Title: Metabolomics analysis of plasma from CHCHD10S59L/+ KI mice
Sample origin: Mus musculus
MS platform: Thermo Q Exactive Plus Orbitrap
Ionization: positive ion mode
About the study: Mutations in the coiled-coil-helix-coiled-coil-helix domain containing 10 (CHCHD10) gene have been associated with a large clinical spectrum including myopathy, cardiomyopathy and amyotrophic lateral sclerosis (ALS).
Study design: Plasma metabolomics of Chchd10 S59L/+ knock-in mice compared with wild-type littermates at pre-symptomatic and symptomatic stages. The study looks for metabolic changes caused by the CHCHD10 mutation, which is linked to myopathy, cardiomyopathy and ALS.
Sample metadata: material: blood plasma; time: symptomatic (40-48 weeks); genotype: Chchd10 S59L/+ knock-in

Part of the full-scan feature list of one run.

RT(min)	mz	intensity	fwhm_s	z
8.50	180.004	3.3e5	6	-
8.51	238.111	1.4e6	6	1
8.51	159.085	2.1e5	6	-
8.51	117.139	2.0e5	3	-
8.51	101.060	1.5e6	5	-
8.51	86.061	7.1e5	19	-
8.51	70.066	4.3e5	5	-
8.51	305.070	4.2e5	4	-
8.51	239.150	2.6e5	66	-
8.51	83.050	2.0e5	3	-
8.51	648.425	1.8e5	4	-
8.51	256.264	1.8e5	5	-
8.52	136.022	2.9e5	22	-
8.52	112.076	6.7e5	16	-
8.53	779.607	2.7e5	4	-
8.54	61.041	6.3e5	10	-
8.54	124.087	3.9e5	81	-
8.54	230.114	3.1e5	2	-
8.55	757.625	7.7e5	4	1
8.55	151.116	6.4e5	85	1
8.55	70.066	4.6e5	9	-
8.55	120.102	4.4e5	6	-
8.57	144.102	5.1e5	5	1
8.57	59.061	3.6e5	5	-
8.57	86.061	6.2e5	9	-
8.58	236.939	2.0e5	16	-
8.59	89.108	2.5e5	3	-
8.59	230.139	6.5e5	4	1
8.59	705.593	4.0e5	4	1
8.60	245.150	2.4e5	5	-
8.61	89.108	2.4e5	7	-
8.62	59.061	3.5e5	6	-
8.62	622.410	1.9e5	5	-
8.62	120.102	4.1e5	3	-
8.63	727.577	2.9e5	4	1
8.64	73.029	2.2e5	3	-
8.64	120.102	3.8e5	4	-
8.66	112.076	6.3e5	3	1
8.67	216.099	1.3e6	3	1
8.67	731.609	1.1e6	4	1
